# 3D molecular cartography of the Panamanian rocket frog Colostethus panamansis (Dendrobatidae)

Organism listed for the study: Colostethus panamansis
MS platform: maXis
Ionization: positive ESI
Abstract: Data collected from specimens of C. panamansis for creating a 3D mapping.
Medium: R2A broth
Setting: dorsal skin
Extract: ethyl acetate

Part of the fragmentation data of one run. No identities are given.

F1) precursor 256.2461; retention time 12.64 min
97.0719: 0.331, 102.0911: 0.238, 112.0776: 0.194, 113.0620: 0.261, 122.0945: 0.214, 126.0598: 0.255, 130.1171: 0.217, 155.0695: 0.530, 158.1491: 0.200, 161.0947: 0.249, 166.0057: 0.197, 172.1024: 0.229, 182.0797: 0.290, 210.1090: 0.699, 211.1209: 0.200, 212.1251: 1.000, 229.1342: 0.229, 240.1113: 0.386

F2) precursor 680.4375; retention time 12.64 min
173.0763: 0.038, 177.0865: 0.035, 382.1981: 0.042, 383.1338: 0.063, 405.3330: 0.035, 439.1971: 0.169, 440.2126: 0.039, 495.2627: 1.000, 496.2650: 0.192, 551.2763: 0.038, 551.3269: 0.611, 552.3301: 0.303, 553.3327: 0.093, 607.3878: 0.667, 608.3922: 0.328, 609.3870: 0.055, 663.4499: 0.473, 664.4545: 0.231

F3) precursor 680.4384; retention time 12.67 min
137.0936: 0.043, 191.1086: 0.044, 307.1527: 0.039, 363.1748: 0.082, 439.1999: 0.258, 440.1967: 0.069, 495.2647: 1.000, 496.2669: 0.224, 497.2653: 0.080, 551.3283: 0.759, 552.3328: 0.301, 553.3256: 0.093, 607.3876: 0.550, 608.3970: 0.236, 609.4066: 0.065, 663.4509: 0.354, 664.4615: 0.165, 678.3958: 0.049

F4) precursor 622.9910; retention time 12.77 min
125.9877: 0.109, 272.9382: 0.082, 274.9323: 0.082, 289.9425: 0.139, 331.9638: 0.096, 352.9392: 0.116, 353.9555: 0.084, 391.9738: 0.100, 393.9709: 0.299, 395.9711: 0.093, 413.9760: 0.196, 455.9807: 0.126, 475.9926: 0.153, 477.9884: 0.373, 479.0011: 0.119, 540.0024: 1.000, 541.0170: 0.152, 558.0137: 0.330

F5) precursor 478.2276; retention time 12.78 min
107.0837: 0.049, 123.0782: 0.069, 124.0966: 0.064, 149.0263: 0.067, 152.9974: 0.313, 256.2586: 0.061, 282.3071: 0.056, 284.2784: 0.047, 291.1333: 0.052, 300.2239: 0.140, 317.1739: 0.048, 335.1393: 0.062, 359.2897: 0.055, 363.2068: 0.056, 370.2308: 1.000, 371.2361: 0.267, 434.1972: 0.066, 475.3968: 0.053

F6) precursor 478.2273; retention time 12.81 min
113.0577: 0.058, 120.0140: 0.062, 122.1009: 0.059, 124.0862: 0.088, 137.0928: 0.060, 152.9977: 0.427, 172.0366: 0.073, 174.0690: 0.060, 189.0500: 0.075, 256.2660: 0.117, 259.0442: 0.068, 300.2266: 0.244, 319.3524: 0.061, 370.2312: 1.000, 371.2363: 0.230, 432.2012: 0.128, 458.3593: 0.065, 475.3016: 0.113

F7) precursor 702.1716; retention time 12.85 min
223.0625: 0.506, 225.0396: 0.257, 266.9993: 0.134, 281.0502: 0.105, 285.0115: 0.387, 299.0604: 0.504, 301.0634: 0.108, 303.0224: 0.104, 341.0147: 0.128, 355.0729: 1.000, 356.0734: 0.328, 357.0670: 0.173, 359.0251: 0.369, 360.0245: 0.206, 371.1052: 0.374, 372.1084: 0.114, 373.0832: 0.116, 429.0984: 0.223

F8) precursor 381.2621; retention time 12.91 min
112.0776: 0.283, 121.1017: 0.141, 126.0899: 0.127, 179.1073: 0.134, 180.1029: 0.101, 206.1183: 0.164, 209.0789: 0.204, 225.1562: 0.147, 234.1113: 0.644, 236.1222: 0.129, 263.1295: 0.125, 279.1474: 0.092, 291.1692: 1.000, 292.1770: 0.290, 295.1551: 0.092, 308.2283: 0.102, 336.2261: 0.748, 365.2285: 0.116

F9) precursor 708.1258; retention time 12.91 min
223.0618: 0.464, 299.0646: 0.228, 300.0640: 0.248, 301.0610: 0.364, 355.0690: 0.552, 356.0693: 0.656, 357.0678: 1.000, 358.0700: 0.328, 359.0308: 0.237, 359.0634: 0.328, 360.0306: 0.268, 361.0251: 0.268, 372.1015: 0.406, 373.0970: 0.583, 374.0939: 0.307, 430.0885: 0.240, 431.0870: 0.327, 432.0855: 0.323

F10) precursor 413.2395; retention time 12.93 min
126.0876: 0.075, 171.0018: 0.111, 177.0971: 0.058, 180.1083: 0.064, 183.1027: 0.067, 189.0163: 0.467, 195.0507: 0.069, 195.0991: 0.058, 209.0794: 0.208, 223.0932: 0.058, 299.3052: 0.050, 301.1397: 1.000, 302.1463: 0.425, 340.2634: 0.050, 346.1628: 0.063, 410.3707: 0.050, 411.1223: 0.053, 411.1928: 0.147

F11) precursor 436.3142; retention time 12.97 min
101.0729: 0.093, 109.0405: 0.080, 133.0359: 0.081, 149.0222: 1.000, 149.0972: 0.085, 179.0374: 0.483, 180.0354: 0.099, 181.0293: 0.095, 182.0363: 0.087, 229.0505: 0.078, 249.1827: 0.083, 255.1141: 0.070, 280.2619: 0.123, 311.1426: 0.083, 333.1759: 0.085, 358.2395: 0.089, 376.3159: 0.080, 390.1738: 0.085

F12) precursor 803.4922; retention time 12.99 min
189.0150: 0.017, 301.1404: 0.140, 302.1438: 0.011, 413.2662: 1.000, 414.2701: 0.183, 415.2706: 0.036, 431.2659: 0.018

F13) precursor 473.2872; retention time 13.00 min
112.0884: 0.069, 138.0589: 0.055, 147.1160: 0.124, 181.0810: 0.066, 207.0993: 0.057, 209.0762: 0.078, 249.0675: 0.361, 250.0753: 0.058, 266.1456: 0.053, 301.1436: 0.109, 305.1291: 0.589, 306.1336: 0.160, 361.1931: 1.000, 362.1923: 0.235, 413.2652: 0.058, 417.2547: 0.069, 471.3221: 0.169, 471.3605: 0.056

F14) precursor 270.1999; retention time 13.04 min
98.0620: 0.060, 123.1022: 0.044, 124.0735: 0.034, 124.1015: 0.024, 126.0899: 0.188, 140.1080: 0.209, 141.1109: 0.022, 150.0894: 0.027, 167.1184: 0.223, 168.1010: 0.376, 179.1221: 0.048, 207.1493: 0.236, 210.1159: 0.027, 224.1303: 0.039, 225.1255: 0.025, 225.1590: 1.000, 226.1431: 0.214, 227.1592: 0.040

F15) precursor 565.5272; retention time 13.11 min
109.0658: 0.075, 123.0409: 0.113, 169.9917: 0.081, 191.1112: 0.078, 215.1353: 0.096, 281.2927: 0.098, 282.2771: 1.000, 284.2788: 0.113, 299.3028: 0.159, 300.3109: 0.101, 309.3200: 0.109, 310.3089: 0.682, 311.3112: 0.152, 327.3361: 0.367, 328.3371: 0.081, 504.2899: 0.088, 562.4282: 0.102, 563.3916: 0.202

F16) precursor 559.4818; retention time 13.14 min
135.0760: 0.634, 136.0592: 0.506, 143.0883: 0.482, 190.1560: 0.628, 197.1122: 0.494, 235.0391: 0.494, 258.1524: 0.488, 270.9754: 0.525, 271.1024: 0.494, 279.1137: 0.585, 283.1826: 0.488, 295.1154: 0.561, 345.1666: 0.482, 373.2318: 0.464, 386.2421: 0.634, 442.3129: 0.494, 522.2685: 0.525, 557.4391: 1.000

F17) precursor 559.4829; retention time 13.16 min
106.0766: 0.383, 163.1059: 0.429, 189.1102: 0.308, 195.0940: 0.714, 233.0880: 0.338, 239.1158: 0.380, 257.1569: 0.429, 273.0083: 0.372, 369.2709: 0.365, 371.1532: 0.320, 454.2870: 0.316, 503.2980: 0.365, 503.4453: 0.489, 518.2631: 0.380, 557.2357: 0.342, 557.3890: 0.414, 557.4429: 1.000, 557.5105: 0.711

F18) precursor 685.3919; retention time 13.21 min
103.1240: 0.624, 123.0395: 0.561, 139.0714: 0.717, 151.1046: 0.532, 161.0987: 0.665, 163.0711: 0.543, 179.0996: 0.873, 223.0619: 1.000, 311.1518: 0.561, 356.0785: 0.514, 359.0060: 0.578, 360.0232: 0.555, 367.1895: 0.693, 463.3029: 0.520, 478.2608: 0.526, 530.4484: 0.613, 608.3748: 0.561, 609.3835: 0.769

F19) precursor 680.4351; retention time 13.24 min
99.0814: 0.054, 273.0127: 0.063, 316.9998: 0.080, 439.2069: 0.105, 440.2050: 0.068, 495.2654: 1.000, 496.2689: 0.311, 551.3274: 0.951, 552.3287: 0.269, 553.3247: 0.071, 607.3922: 0.899, 608.3919: 0.294, 642.4876: 0.077, 663.4553: 0.473, 664.4518: 0.209, 665.4558: 0.072, 678.1329: 0.070, 678.3997: 0.074

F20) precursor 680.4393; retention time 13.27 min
227.1985: 0.026, 383.1421: 0.041, 384.1414: 0.028, 439.2028: 0.215, 440.2056: 0.046, 495.2636: 1.000, 496.2679: 0.271, 497.2731: 0.046, 551.3265: 0.946, 552.3297: 0.331, 553.3298: 0.045, 607.3884: 0.711, 608.3918: 0.288, 609.3905: 0.033, 663.4518: 0.374, 664.4593: 0.164, 678.4577: 0.027, 680.4485: 0.028

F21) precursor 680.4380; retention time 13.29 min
227.1989: 0.051, 383.1377: 0.051, 439.2031: 0.171, 440.2011: 0.078, 495.2648: 0.958, 496.2664: 0.270, 497.2727: 0.058, 551.3260: 1.000, 552.3298: 0.308, 553.3346: 0.068, 607.3897: 0.700, 608.3910: 0.292, 609.3947: 0.090, 642.4620: 0.024, 663.4516: 0.450, 664.4547: 0.156, 665.4627: 0.039, 677.4125: 0.020

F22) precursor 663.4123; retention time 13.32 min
316.9921: 0.035, 327.0731: 0.021, 363.1636: 0.018, 364.1721: 0.020, 383.1375: 0.099, 439.2042: 0.390, 440.2016: 0.061, 495.2649: 1.000, 495.3352: 0.021, 496.2691: 0.288, 497.2715: 0.073, 551.3275: 0.607, 552.3290: 0.260, 553.3368: 0.040, 607.3892: 0.309, 608.3935: 0.109, 609.4078: 0.035, 661.4863: 0.015

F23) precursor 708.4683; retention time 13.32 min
209.0910: 0.031, 316.9886: 0.028, 367.2092: 0.027, 383.1413: 0.030, 439.2010: 0.102, 440.2113: 0.068, 495.2634: 0.767, 496.2682: 0.179, 497.2816: 0.045, 551.3285: 0.791, 552.3306: 0.297, 553.3325: 0.036, 607.3896: 1.000, 608.3937: 0.318, 609.3892: 0.074, 663.4524: 0.543, 664.4601: 0.191, 665.4565: 0.061

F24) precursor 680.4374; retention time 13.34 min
316.9967: 0.012, 383.1385: 0.037, 439.2039: 0.237, 440.2044: 0.046, 441.2089: 0.024, 495.2635: 1.000, 496.2674: 0.263, 497.2701: 0.065, 551.3275: 0.928, 552.3303: 0.362, 553.3346: 0.077, 607.3900: 0.680, 608.3928: 0.274, 609.3998: 0.068, 610.3989: 0.015, 663.4526: 0.394, 664.4548: 0.179, 665.4560: 0.055

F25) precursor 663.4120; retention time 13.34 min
307.1075: 0.016, 317.0014: 0.013, 327.0773: 0.023, 364.1725: 0.021, 383.1427: 0.051, 384.1433: 0.016, 439.2010: 0.257, 440.2057: 0.093, 495.2638: 1.000, 496.2679: 0.260, 497.2696: 0.048, 551.3270: 0.550, 552.3284: 0.202, 553.3322: 0.050, 554.3392: 0.013, 607.3900: 0.259, 608.3948: 0.104, 609.3918: 0.015

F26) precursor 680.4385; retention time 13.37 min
307.1070: 0.011, 363.1738: 0.012, 383.1404: 0.045, 439.2007: 0.254, 440.2048: 0.064, 495.2649: 1.000, 496.2675: 0.293, 497.2725: 0.054, 551.3268: 0.907, 552.3302: 0.302, 553.3293: 0.061, 607.3901: 0.671, 608.3920: 0.287, 609.3957: 0.054, 663.4528: 0.397, 664.4531: 0.178, 665.4591: 0.054, 666.4647: 0.011

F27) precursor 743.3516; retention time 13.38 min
109.1032: 0.031, 115.0758: 0.047, 117.9964: 0.040, 177.0935: 0.044, 195.1045: 0.041, 249.0676: 0.031, 269.1359: 0.059, 307.1521: 0.028, 317.9966: 0.031, 323.1018: 0.029, 329.0231: 0.026, 355.1318: 0.035, 381.2515: 0.032, 448.0334: 0.044, 683.6129: 0.036, 685.4317: 1.000, 686.4358: 0.294, 687.4435: 0.131

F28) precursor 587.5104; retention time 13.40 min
132.1020: 0.459, 173.0815: 0.438, 180.0837: 0.562, 190.0573: 0.622, 217.0404: 0.594, 251.1745: 0.476, 274.0095: 0.476, 280.9948: 0.535, 303.1612: 0.443, 317.0010: 1.000, 318.9871: 0.481, 355.2451: 0.443, 440.0726: 0.470, 443.2102: 0.432, 491.3219: 0.438, 495.0788: 0.503, 528.3739: 0.562, 585.5408: 0.616

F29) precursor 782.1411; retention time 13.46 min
167.0556: 0.296, 223.0627: 0.339, 224.0631: 0.437, 299.0540: 0.235, 300.0615: 0.378, 301.0601: 0.650, 302.0610: 0.269, 355.0699: 0.788, 356.0667: 0.810, 357.0674: 1.000, 358.0666: 0.278, 359.0681: 0.275, 361.0254: 0.573, 362.0248: 0.298, 371.0982: 0.311, 373.1040: 0.233, 374.0902: 0.261, 432.0848: 0.252

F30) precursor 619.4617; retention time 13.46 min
133.0990: 0.231, 266.1748: 0.678, 267.1733: 0.543, 331.9451: 0.284, 376.3126: 1.000, 377.3273: 0.227, 393.9609: 0.242, 413.9821: 0.276, 455.9945: 0.262, 475.9857: 0.229, 477.9842: 0.360, 540.0013: 0.813, 558.0047: 0.268, 559.5172: 0.282, 616.5839: 0.891, 617.3237: 0.292, 617.4876: 0.242, 617.5881: 0.312

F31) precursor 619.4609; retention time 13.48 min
197.0783: 0.144, 254.9525: 0.150, 266.1690: 1.000, 266.2231: 0.159, 285.9494: 0.140, 331.9441: 0.139, 376.3123: 0.568, 377.3203: 0.275, 385.2878: 0.160, 393.9590: 0.157, 455.9836: 0.257, 467.2482: 0.165, 477.9906: 0.344, 540.0040: 0.527, 602.0135: 0.142, 616.5762: 0.675, 617.3204: 0.140, 617.5193: 0.184

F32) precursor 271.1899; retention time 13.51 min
98.0599: 0.062, 112.0768: 0.038, 122.0938: 0.031, 124.1117: 0.037, 126.0891: 0.089, 140.1049: 0.153, 155.0679: 0.046, 167.1169: 0.158, 168.1016: 0.349, 169.0863: 0.079, 179.1183: 0.037, 207.1485: 0.169, 208.1548: 0.026, 212.1286: 0.028, 225.1593: 1.000, 226.1451: 0.150, 226.1658: 0.099, 227.1616: 0.038

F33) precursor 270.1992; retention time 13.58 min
98.0610: 0.099, 109.0730: 0.029, 122.0965: 0.036, 124.1147: 0.047, 126.0916: 0.107, 140.1065: 0.197, 141.1098: 0.047, 167.1152: 0.096, 168.1004: 0.280, 169.0870: 0.056, 180.1399: 0.032, 197.1387: 0.030, 207.1494: 0.140, 208.1290: 0.027, 224.1235: 0.028, 225.1580: 1.000, 226.1436: 0.222, 268.1594: 0.029

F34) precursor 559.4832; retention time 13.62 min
102.0928: 1.000, 109.0678: 0.784, 122.0831: 0.642, 126.0600: 0.627, 137.0501: 0.858, 191.9963: 0.552, 197.0762: 0.597, 209.1254: 0.612, 252.1233: 0.567, 271.1154: 0.537, 279.1337: 0.664, 311.1487: 0.836, 313.1581: 0.560, 335.1840: 0.537, 391.2617: 0.642, 507.2567: 0.575, 515.3127: 0.605, 529.4039: 0.597

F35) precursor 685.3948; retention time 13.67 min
167.0541: 0.231, 225.0470: 0.185, 239.0894: 0.377, 240.0928: 0.172, 285.0125: 0.125, 299.0553: 0.329, 316.9989: 0.139, 323.1480: 0.107, 341.0224: 0.219, 355.0664: 0.370, 359.0286: 1.000, 360.0211: 0.189, 361.0469: 0.198, 418.9999: 0.143, 429.0856: 0.496, 430.0858: 0.204, 529.3851: 0.114, 682.2745: 0.121

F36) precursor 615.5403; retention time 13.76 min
107.0831: 0.636, 137.0602: 0.894, 163.0720: 1.000, 163.1486: 0.773, 177.0883: 0.795, 205.1274: 0.811, 213.1103: 0.674, 223.1010: 0.614, 251.1568: 0.606, 273.1754: 0.886, 313.1557: 0.818, 315.1784: 0.689, 319.2366: 0.954, 374.2983: 0.614, 376.2581: 0.780, 557.4081: 0.644, 559.5226: 0.621, 613.5635: 0.863

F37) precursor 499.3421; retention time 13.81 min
121.0598: 0.064, 195.0622: 0.061, 211.0940: 0.073, 215.1786: 0.078, 217.1274: 0.059, 235.1257: 0.064, 271.1691: 0.079, 272.1743: 0.079, 273.1808: 1.000, 274.1822: 0.147, 279.1636: 0.076, 291.1903: 0.088, 309.1663: 0.079, 351.2285: 0.061, 369.2673: 0.060, 427.3029: 0.065, 433.3254: 0.062, 441.2514: 0.062

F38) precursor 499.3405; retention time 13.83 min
108.0545: 0.048, 119.0887: 0.044, 183.1739: 0.046, 209.0802: 0.049, 229.0343: 0.049, 252.1223: 0.043, 271.1689: 0.227, 273.1284: 0.052, 273.1790: 1.000, 274.1814: 0.254, 275.1908: 0.044, 325.1113: 0.049, 369.2557: 0.048, 439.2257: 0.044, 441.2023: 0.049, 443.3166: 0.043, 455.2377: 0.043, 497.2654: 0.043

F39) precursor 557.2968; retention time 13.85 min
149.0849: 0.033, 168.0410: 0.033, 173.0929: 0.033, 177.0849: 0.033, 196.1143: 0.041, 221.1904: 0.039, 223.0609: 0.041, 265.0433: 0.041, 273.1792: 1.000, 274.1839: 0.267, 275.1811: 0.055, 301.1346: 0.041, 303.1768: 0.033, 423.2258: 0.037, 499.3752: 0.204, 500.3735: 0.088, 539.2792: 0.037, 555.4020: 0.035

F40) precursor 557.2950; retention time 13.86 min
109.0613: 0.055, 109.1004: 0.053, 123.0431: 0.042, 135.0816: 0.045, 158.1063: 0.056, 177.0677: 0.038, 191.0525: 0.050, 217.1055: 0.041, 267.1175: 0.046, 271.1652: 0.113, 273.1818: 1.000, 274.1779: 0.104, 275.1824: 0.047, 303.1584: 0.041, 343.1832: 0.051, 356.0761: 0.051, 499.3740: 0.355, 555.4215: 0.045

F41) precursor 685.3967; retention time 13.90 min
132.9867: 0.351, 157.1312: 0.435, 225.0423: 0.379, 228.1252: 0.379, 238.1137: 0.387, 245.0767: 0.367, 269.1747: 0.456, 273.1771: 0.367, 357.0773: 0.435, 359.0207: 0.464, 385.1700: 0.351, 417.2618: 0.424, 439.2146: 0.363, 499.3711: 1.000, 617.5015: 0.367, 627.3542: 0.355, 682.3423: 0.415, 683.5576: 0.440

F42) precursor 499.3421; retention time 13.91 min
121.0632: 0.019, 181.1613: 0.024, 197.0780: 0.024, 206.1153: 0.025, 207.0974: 0.023, 227.0199: 0.045, 237.1081: 0.029, 251.0352: 0.019, 261.1000: 0.019, 271.1641: 0.100, 272.1704: 0.031, 273.1794: 1.000, 274.1817: 0.192, 292.1910: 0.022, 296.1531: 0.024, 386.3184: 0.020, 444.7890: 0.021, 497.3489: 0.019

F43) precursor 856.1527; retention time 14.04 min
223.0606: 0.246, 225.0517: 0.311, 285.0155: 0.369, 299.0731: 0.343, 300.0638: 0.295, 301.0596: 0.626, 304.0234: 0.238, 356.0699: 0.654, 357.0683: 1.000, 358.0716: 0.271, 359.0290: 0.353, 359.0674: 0.245, 361.0274: 0.611, 362.0270: 0.293, 371.0990: 0.403, 372.1073: 0.338, 373.1047: 0.250, 431.0833: 0.300

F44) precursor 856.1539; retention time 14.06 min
167.0537: 0.168, 216.9196: 0.203, 224.0658: 0.243, 225.0404: 0.367, 299.0595: 0.569, 300.0568: 0.437, 301.0579: 0.198, 341.0103: 0.153, 355.0657: 1.000, 356.0631: 0.481, 357.0634: 0.803, 359.0304: 0.256, 371.0940: 0.364, 372.0917: 0.157, 373.0913: 0.388, 374.0840: 0.214, 375.0668: 0.172, 431.0784: 0.333

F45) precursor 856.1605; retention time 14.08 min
151.0399: 0.632, 164.0830: 0.382, 216.9227: 0.611, 224.0686: 0.445, 226.9482: 0.739, 276.8963: 0.396, 300.0632: 1.000, 334.8478: 0.420, 355.0728: 0.601, 356.0679: 0.604, 357.0679: 0.901, 358.0737: 0.809, 371.1006: 0.428, 390.7922: 0.915, 410.9806: 0.406, 430.9249: 0.392, 853.5677: 0.428, 854.6147: 0.463

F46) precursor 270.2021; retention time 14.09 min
95.0853: 0.078, 99.0926: 0.090, 110.0959: 0.082, 132.9853: 0.067, 138.0902: 0.106, 140.0662: 0.066, 141.1119: 0.091, 149.0696: 0.136, 167.0730: 0.065, 168.1016: 0.101, 169.0888: 0.130, 179.1229: 0.073, 190.1416: 0.061, 207.1430: 0.125, 225.1580: 1.000, 226.1382: 0.167, 226.1685: 0.132, 227.1534: 0.105

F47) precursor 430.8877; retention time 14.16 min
95.0560: 0.050, 107.0836: 0.061, 158.9631: 1.000, 158.9964: 0.082, 159.9613: 0.072, 211.0943: 0.058, 213.1288: 0.053, 226.9520: 0.516, 231.0110: 0.050, 243.0672: 0.048, 285.0733: 0.058, 287.0862: 0.062, 304.9734: 0.051, 371.0806: 0.048, 374.2692: 0.050, 374.3028: 0.048, 429.3203: 0.128

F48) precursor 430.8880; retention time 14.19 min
96.0752: 0.100, 115.0234: 0.060, 152.1177: 0.071, 158.8336: 0.054, 158.9622: 1.000, 159.9639: 0.090, 177.0166: 0.064, 179.0372: 0.051, 180.9590: 0.053, 226.9493: 0.963, 227.9524: 0.097, 229.0408: 0.058, 231.1845: 0.050, 270.1355: 0.070, 299.1756: 0.054, 328.2294: 0.077, 428.9660: 0.050, 429.2822: 0.128

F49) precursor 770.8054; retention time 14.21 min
158.9626: 0.088, 226.9507: 1.000, 227.9532: 0.036, 228.9517: 0.011, 294.9372: 0.112, 295.9410: 0.014, 362.9265: 0.533, 363.9342: 0.025, 364.9280: 0.012, 430.9120: 0.428, 431.9144: 0.043, 498.9043: 0.078, 566.8843: 0.045, 634.8793: 0.020, 702.8694: 0.014

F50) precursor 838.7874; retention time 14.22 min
158.9635: 0.141, 226.9512: 1.000, 227.9549: 0.049, 228.9560: 0.019, 294.9371: 0.088, 295.9409: 0.012, 362.9264: 0.507, 363.9329: 0.032, 364.9327: 0.012, 430.9166: 0.409, 431.9202: 0.019, 432.9317: 0.015, 498.9070: 0.100, 499.9040: 0.012, 500.9095: 0.017, 566.8969: 0.046, 634.8771: 0.013, 702.8624: 0.017

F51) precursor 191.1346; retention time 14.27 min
100.0756: 0.365, 105.0712: 0.239, 112.0944: 0.272, 121.0620: 0.316, 126.0901: 0.598, 129.1015: 0.231, 139.0749: 0.330, 140.0919: 0.149, 146.0891: 0.286, 149.0614: 1.000, 151.0894: 0.168, 164.0698: 0.659, 165.0175: 0.189, 166.0913: 0.415, 169.1174: 0.157, 173.1010: 0.189, 178.0838: 0.335, 180.1088: 0.212

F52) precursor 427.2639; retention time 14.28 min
103.1198: 0.137, 167.1053: 0.341, 185.1191: 0.081, 210.1477: 0.151, 237.1585: 0.089, 270.1668: 0.146, 280.1487: 0.113, 298.1636: 1.000, 299.1667: 0.195, 309.1788: 0.081, 325.1786: 0.091, 336.2361: 0.178, 338.2260: 0.083, 381.2815: 0.390, 382.2361: 0.421, 382.2606: 0.414, 383.2423: 0.096, 409.2860: 0.085

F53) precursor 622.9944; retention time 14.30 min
269.9428: 0.069, 287.9499: 0.077, 289.9406: 0.055, 331.9500: 0.166, 333.9483: 0.068, 351.9601: 0.063, 352.9441: 0.064, 353.9474: 0.089, 373.9689: 0.059, 393.9701: 0.183, 415.9711: 0.199, 455.9868: 0.303, 457.9786: 0.058, 475.9881: 0.161, 477.9892: 0.471, 540.0051: 1.000, 541.0045: 0.130, 558.0125: 0.311

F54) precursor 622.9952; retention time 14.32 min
274.9310: 0.064, 287.9483: 0.048, 331.9495: 0.163, 351.9561: 0.073, 353.9568: 0.053, 373.9591: 0.067, 391.9691: 0.077, 393.9704: 0.161, 413.9756: 0.113, 415.9727: 0.227, 455.9869: 0.162, 457.9809: 0.095, 475.9923: 0.237, 477.9893: 0.462, 478.9822: 0.071, 540.0061: 1.000, 541.0065: 0.116, 558.0160: 0.307

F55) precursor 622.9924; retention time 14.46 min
289.9428: 0.067, 331.9547: 0.127, 333.9470: 0.058, 351.9592: 0.102, 353.9529: 0.052, 373.9606: 0.075, 391.9731: 0.078, 393.9702: 0.232, 413.9758: 0.163, 415.9694: 0.122, 455.9866: 0.207, 457.9832: 0.059, 475.9930: 0.230, 477.9874: 0.336, 494.0057: 0.057, 540.0056: 1.000, 541.0099: 0.103, 558.0160: 0.278

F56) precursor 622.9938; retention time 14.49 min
287.9484: 0.046, 291.9376: 0.056, 309.9500: 0.061, 331.9531: 0.163, 351.9572: 0.108, 373.9586: 0.045, 393.9690: 0.253, 413.9756: 0.197, 415.9723: 0.131, 455.9891: 0.162, 457.9835: 0.070, 475.9925: 0.213, 477.9912: 0.374, 478.9856: 0.048, 540.0061: 1.000, 541.0109: 0.125, 558.0164: 0.301

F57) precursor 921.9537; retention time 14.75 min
95.0010: 0.970, 140.0650: 0.659, 293.9854: 0.659, 507.0971: 0.523, 552.9021: 0.659, 583.5569: 0.682, 594.6592: 0.674, 616.6683: 0.841, 622.0196: 1.000, 702.2338: 0.848, 752.4853: 0.530, 776.7236: 0.863, 795.6628: 0.887, 806.5467: 0.538, 822.9617: 0.576, 827.9533: 0.598, 842.3973: 0.962, 852.8929: 0.576

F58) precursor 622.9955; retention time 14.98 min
269.9373: 0.051, 274.9306: 0.054, 289.9419: 0.056, 290.9307: 0.052, 331.9553: 0.102, 351.9622: 0.093, 393.9704: 0.195, 395.9703: 0.055, 411.9845: 0.052, 413.9781: 0.207, 415.9744: 0.132, 455.9902: 0.171, 457.9898: 0.062, 475.9951: 0.253, 477.9891: 0.401, 540.0094: 1.000, 541.0084: 0.134, 558.0178: 0.335

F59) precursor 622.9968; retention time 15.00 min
287.9434: 0.062, 289.9418: 0.063, 291.9357: 0.050, 329.9554: 0.046, 331.9519: 0.160, 351.9571: 0.089, 373.9590: 0.056, 393.9668: 0.225, 413.9754: 0.179, 415.9691: 0.138, 455.9853: 0.262, 456.9853: 0.041, 457.9775: 0.068, 475.9915: 0.224, 477.9883: 0.364, 540.0037: 1.000, 541.0098: 0.131, 558.0157: 0.294

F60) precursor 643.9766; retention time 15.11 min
145.0097: 0.613, 175.0348: 0.433, 256.8810: 0.455, 262.9068: 0.568, 327.8192: 0.466, 358.9767: 0.461, 362.9942: 0.466, 390.9661: 0.433, 448.0103: 0.522, 449.7420: 0.427, 453.9966: 0.489, 482.3210: 0.629, 524.8953: 0.472, 525.7794: 0.472, 552.8149: 0.449, 596.7305: 0.466, 602.0258: 1.000, 617.0720: 0.624
